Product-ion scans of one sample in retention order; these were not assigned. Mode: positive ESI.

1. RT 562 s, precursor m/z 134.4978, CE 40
74.0236 100
88.0392 63
116.0338 8
70.0288 7

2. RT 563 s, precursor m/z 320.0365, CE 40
320.0359 100
258.9842 73
108.7095 24
84.9154 22

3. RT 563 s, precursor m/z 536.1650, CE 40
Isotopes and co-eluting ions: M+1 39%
299.0613 100
167.0555 46
73.0466 37
91.0575 26
149.0448 25
344.9767 21
227.8210 18
281.0507 15
503.1081 15
283.0305 15
415.0383 13
304.2946 13
227.8484 11
266.9994 9
239.0957 8
243.8845 6
115.9479 5

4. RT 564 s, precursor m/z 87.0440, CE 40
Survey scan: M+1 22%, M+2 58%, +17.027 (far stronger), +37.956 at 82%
87.0439 100
70.0368 7
70.0652 3
84.8720 2

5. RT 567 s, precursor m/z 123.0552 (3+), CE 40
123.0551 100
80.0493 9
81.0698 9
96.0442 3
95.0853 2
67.0540 2
79.0539 2
232.5265 1
105.0737 1
106.0289 1
92.4065 1
349.9242 1
342.0535 1
61.4182 1
56.4878 1
53.3906 1

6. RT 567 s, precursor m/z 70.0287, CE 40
70.0287 100
58.1196 1

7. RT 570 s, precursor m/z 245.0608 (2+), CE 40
112.0504 100
184.0733 75
142.0322 30
264.0392 27
86.0964 12
125.1073 11
170.0267 9
124.9995 8
229.9970 4
95.0238 4
97.0283 4
245.0590 3
171.1128 3
114.0369 2
199.0524 2
80.0493 2

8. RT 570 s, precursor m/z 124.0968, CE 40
83.0602 100
107.0603 20
60.0759 8

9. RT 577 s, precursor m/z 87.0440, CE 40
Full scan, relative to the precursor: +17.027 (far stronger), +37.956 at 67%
87.0440 100
70.0368 10
70.0650 8
64.9229 4

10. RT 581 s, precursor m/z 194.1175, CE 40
72.0807 100
123.0109 41
176.9710 34
158.9603 17
71.0729 16
194.1138 14
135.0438 8
147.0808 7
59.0492 5
98.9839 4
56.0495 4
70.0650 4
114.0659 3
84.0808 3

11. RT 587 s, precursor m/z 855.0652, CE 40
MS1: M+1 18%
136.0618 100
428.0365 49
348.0701 7
97.0285 3

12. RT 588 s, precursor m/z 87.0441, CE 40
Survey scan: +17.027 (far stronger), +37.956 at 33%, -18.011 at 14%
87.0440 100
70.0651 14
71.9970 6
63.0003 5

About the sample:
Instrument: Thermo Q Exactive HF-X Orbitrap
Run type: pooled QC
Method: data-dependent MS/MS, positive mode
Run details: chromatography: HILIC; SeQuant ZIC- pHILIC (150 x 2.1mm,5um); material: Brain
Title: Balancing brain metabolic states during sickness and recovery sleep
